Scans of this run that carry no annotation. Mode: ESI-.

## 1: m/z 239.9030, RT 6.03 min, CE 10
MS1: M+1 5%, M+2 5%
large (> 30 %): 130.9654	145.8924	151.9302 | medium (10–30 %): 151.1162	225.8409

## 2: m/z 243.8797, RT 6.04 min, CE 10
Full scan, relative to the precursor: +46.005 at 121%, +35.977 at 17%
large (> 30 %): 174.9543	225.8658

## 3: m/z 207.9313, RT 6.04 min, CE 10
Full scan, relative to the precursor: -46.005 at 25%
large (> 30 %): 73.9470	101.9395	162.9488

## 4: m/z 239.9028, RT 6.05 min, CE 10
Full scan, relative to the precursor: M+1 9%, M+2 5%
large (> 30 %): 88.0833	147.8661	148.8983	151.9225	169.1927	173.9063	174.9545	175.8314	177.0805	197.2005 | medium (10–30 %): 65.0799	94.0881	130.9654	195.9101	196.0676

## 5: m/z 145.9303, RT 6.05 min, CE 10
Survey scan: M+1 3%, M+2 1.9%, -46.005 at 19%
large (> 30 %): 85.0288

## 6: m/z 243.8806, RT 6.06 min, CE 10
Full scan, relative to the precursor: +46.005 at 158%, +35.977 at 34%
large (> 30 %): 130.9622	200.8808	201.8800	226.8769

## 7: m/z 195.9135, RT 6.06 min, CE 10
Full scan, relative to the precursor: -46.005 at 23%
large (> 30 %): 135.9000

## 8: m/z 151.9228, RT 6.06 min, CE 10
large (> 30 %): 126.0288

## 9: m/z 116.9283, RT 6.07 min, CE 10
large (> 30 %): 116.9294 | medium (10–30 %): 88.9978	94.0510	100.9232

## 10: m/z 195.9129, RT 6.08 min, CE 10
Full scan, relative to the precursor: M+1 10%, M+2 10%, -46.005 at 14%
large (> 30 %): 98.4917	112.3673	176.8913

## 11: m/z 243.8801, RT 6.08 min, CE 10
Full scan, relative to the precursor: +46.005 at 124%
large (> 30 %): 70.5692	88.0279	152.9123	200.8793

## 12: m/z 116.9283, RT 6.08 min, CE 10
large (> 30 %): 99.9233	116.9276

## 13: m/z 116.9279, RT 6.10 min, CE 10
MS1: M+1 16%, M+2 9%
large (> 30 %): 99.9240	99.9268	116.9258	116.9294

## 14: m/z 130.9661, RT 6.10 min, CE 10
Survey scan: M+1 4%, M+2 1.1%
large (> 30 %): 97.2543

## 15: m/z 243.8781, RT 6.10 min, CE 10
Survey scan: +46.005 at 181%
large (> 30 %): 116.9292	200.8812	207.8604

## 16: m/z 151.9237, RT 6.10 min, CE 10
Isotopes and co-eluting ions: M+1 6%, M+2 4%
large (> 30 %): 131.8979

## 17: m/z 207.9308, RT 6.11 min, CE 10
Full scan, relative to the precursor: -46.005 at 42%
large (> 30 %): 101.9395	117.9342	180.0745 | medium (10–30 %): 85.0259

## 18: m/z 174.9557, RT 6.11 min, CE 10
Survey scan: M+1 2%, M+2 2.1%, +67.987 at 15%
large (> 30 %): 174.9515

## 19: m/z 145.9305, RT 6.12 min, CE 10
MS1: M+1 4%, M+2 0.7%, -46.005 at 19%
large (> 30 %): 67.0341	102.9688

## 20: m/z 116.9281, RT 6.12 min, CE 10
large (> 30 %): 116.9267 | medium (10–30 %): 99.9233

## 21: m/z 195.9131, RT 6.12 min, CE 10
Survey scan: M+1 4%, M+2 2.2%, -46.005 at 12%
large (> 30 %): 122.0341

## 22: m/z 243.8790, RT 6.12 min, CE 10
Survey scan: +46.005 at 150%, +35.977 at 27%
large (> 30 %): 86.9779	184.8762	225.1482	228.8819	229.8433 | medium (10–30 %): 226.1579

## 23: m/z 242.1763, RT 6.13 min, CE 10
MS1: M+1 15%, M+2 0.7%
large (> 30 %): 225.1551	242.1777 | medium (10–30 %): 53.0619	101.0396	174.9572	174.9640	182.1603	216.1345	225.1456	226.1563 | small (≤ 10 %): 54.9855	88.8689	115.8628	116.8370	131.9323	162.8652	181.1559	192.7819	198.8786	218.1673	218.2086	224.1619

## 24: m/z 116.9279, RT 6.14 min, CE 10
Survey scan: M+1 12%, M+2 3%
large (> 30 %): 99.9255	116.9278

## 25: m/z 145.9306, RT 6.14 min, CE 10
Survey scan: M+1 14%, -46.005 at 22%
large (> 30 %): 102.9705	132.7003

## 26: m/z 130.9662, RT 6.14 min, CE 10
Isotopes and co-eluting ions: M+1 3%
large (> 30 %): 66.5575

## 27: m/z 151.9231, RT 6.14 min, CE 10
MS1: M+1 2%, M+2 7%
large (> 30 %): 107.6121

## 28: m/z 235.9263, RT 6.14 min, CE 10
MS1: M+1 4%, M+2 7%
large (> 30 %): 149.9085

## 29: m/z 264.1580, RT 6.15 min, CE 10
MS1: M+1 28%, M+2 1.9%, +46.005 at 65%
large (> 30 %): 96.9633	203.8324	244.8842	248.8143	264.1569

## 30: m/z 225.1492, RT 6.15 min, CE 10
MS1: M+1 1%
large (> 30 %): 180.9294

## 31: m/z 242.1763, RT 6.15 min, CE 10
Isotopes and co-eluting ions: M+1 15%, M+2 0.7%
large (> 30 %): 242.1766 | medium (10–30 %): 130.9653	181.1557	181.1632 | small (≤ 10 %): 129.9353	150.9061	150.9201	174.9623	198.1837	225.1552	225.8690	226.1496

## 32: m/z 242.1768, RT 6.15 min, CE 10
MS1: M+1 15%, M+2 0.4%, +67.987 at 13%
large (> 30 %): 163.8577	225.1455	242.1741 | medium (10–30 %): 86.9758	149.9084	150.9148	174.9569	202.8414	226.1497	230.2247	240.2986 | small (≤ 10 %): 73.1041	130.9641	139.9881	198.8863	206.8251

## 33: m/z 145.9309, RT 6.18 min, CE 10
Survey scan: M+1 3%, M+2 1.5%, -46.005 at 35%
large (> 30 %): 118.9646

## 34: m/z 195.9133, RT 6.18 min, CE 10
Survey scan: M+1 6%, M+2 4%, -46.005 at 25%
large (> 30 %): 87.9276	116.9252

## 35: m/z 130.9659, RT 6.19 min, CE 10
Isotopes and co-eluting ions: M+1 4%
large (> 30 %): 61.6675

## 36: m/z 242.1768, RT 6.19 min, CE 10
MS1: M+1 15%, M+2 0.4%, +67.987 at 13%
large (> 30 %): 130.9647	146.9611	191.8648	207.8590	226.1544	242.1772

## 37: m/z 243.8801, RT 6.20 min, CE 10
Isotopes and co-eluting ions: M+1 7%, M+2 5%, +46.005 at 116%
large (> 30 %): 130.9664	207.8568 | medium (10–30 %): 116.9257	208.8628	224.8760	225.8670

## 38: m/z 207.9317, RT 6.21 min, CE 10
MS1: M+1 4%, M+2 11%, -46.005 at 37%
large (> 30 %): 148.9013

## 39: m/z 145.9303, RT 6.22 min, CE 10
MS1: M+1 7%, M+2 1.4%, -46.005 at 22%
large (> 30 %): 76.9708

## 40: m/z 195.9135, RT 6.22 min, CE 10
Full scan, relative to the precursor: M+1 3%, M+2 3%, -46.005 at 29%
large (> 30 %): 139.1647	152.9088

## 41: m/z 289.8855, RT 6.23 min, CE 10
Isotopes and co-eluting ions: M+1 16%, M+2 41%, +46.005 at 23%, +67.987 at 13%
large (> 30 %): 173.8934	208.8818	225.8507	227.8827	271.8740 | medium (10–30 %): 201.8911

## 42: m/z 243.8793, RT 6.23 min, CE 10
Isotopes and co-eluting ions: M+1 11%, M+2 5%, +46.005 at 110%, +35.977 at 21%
large (> 30 %): 166.8643	174.9566	208.8610 | medium (10–30 %): 75.0089

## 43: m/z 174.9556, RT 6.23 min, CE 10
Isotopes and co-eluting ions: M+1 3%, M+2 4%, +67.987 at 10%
large (> 30 %): 117.9297	130.9697	131.9716	146.9658	159.8910	174.9523	174.9568

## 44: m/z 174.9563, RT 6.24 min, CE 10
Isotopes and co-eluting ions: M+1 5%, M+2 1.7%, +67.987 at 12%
large (> 30 %): 86.9770	110.8871	111.9012	130.9672	165.8014 | medium (10–30 %): 146.9647

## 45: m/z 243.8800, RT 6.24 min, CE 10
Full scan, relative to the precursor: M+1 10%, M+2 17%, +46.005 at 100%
large (> 30 %): 116.9276	130.9683	225.1554	227.8836 | medium (10–30 %): 50.8969	102.9705	207.8528	227.2029

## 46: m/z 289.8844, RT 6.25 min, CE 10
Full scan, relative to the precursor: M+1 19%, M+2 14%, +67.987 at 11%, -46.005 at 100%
large (> 30 %): 154.9345	173.8970	209.8573	212.8671	225.8696	234.7690	271.8703

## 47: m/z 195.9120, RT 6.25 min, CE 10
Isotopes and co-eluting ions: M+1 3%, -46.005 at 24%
large (> 30 %): 150.9129	150.9169

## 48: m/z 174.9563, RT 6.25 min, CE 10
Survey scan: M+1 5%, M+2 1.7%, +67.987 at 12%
large (> 30 %): 130.9642	130.9698	131.9687	134.9589

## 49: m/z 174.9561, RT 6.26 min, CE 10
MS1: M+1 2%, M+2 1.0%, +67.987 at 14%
large (> 30 %): 86.9747	86.9789	98.9758	106.9389	130.9647	131.0552	146.9583	146.9647	148.9046	167.0283

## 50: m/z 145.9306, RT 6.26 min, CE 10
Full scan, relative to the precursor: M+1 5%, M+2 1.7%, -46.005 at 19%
large (> 30 %): 116.3870

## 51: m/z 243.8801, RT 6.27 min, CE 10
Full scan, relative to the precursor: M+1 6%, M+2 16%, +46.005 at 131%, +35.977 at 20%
large (> 30 %): 148.8969	207.8632	208.8581	225.8671	226.8779

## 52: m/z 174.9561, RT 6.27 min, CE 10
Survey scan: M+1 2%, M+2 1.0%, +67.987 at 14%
large (> 30 %): 86.9817	88.1941	159.8942 | medium (10–30 %): 87.6520

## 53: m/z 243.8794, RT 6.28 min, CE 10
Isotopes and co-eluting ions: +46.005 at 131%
large (> 30 %): 116.9300	174.9543	208.8641	225.8654	226.8670

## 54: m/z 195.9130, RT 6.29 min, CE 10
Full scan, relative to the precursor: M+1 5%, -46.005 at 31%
large (> 30 %): 96.9593	171.2759

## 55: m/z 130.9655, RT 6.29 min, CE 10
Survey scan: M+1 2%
large (> 30 %): 130.0396

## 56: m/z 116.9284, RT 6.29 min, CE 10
large (> 30 %): 99.9266	116.9287

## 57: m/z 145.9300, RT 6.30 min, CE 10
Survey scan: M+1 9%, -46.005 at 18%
large (> 30 %): 118.9655

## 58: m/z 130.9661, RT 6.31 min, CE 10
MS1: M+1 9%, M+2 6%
large (> 30 %): 115.1975

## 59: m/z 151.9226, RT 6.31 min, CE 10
large (> 30 %): 132.9060

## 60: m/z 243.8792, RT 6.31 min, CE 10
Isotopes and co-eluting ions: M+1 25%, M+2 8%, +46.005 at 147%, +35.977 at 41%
large (> 30 %): 63.8835	130.9632	138.9017	174.9545	179.0717	200.8826	208.8681	226.2209

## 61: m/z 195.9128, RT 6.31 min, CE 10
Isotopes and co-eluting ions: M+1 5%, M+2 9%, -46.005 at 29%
large (> 30 %): 61.8995

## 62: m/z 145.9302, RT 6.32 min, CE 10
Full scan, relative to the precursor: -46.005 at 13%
large (> 30 %): 50.1559

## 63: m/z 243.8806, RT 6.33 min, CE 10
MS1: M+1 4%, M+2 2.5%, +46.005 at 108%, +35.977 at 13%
large (> 30 %): 130.9647	134.9575	184.8745	196.1306	200.8992	225.8671

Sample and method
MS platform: Waters SYNAPT G2-S
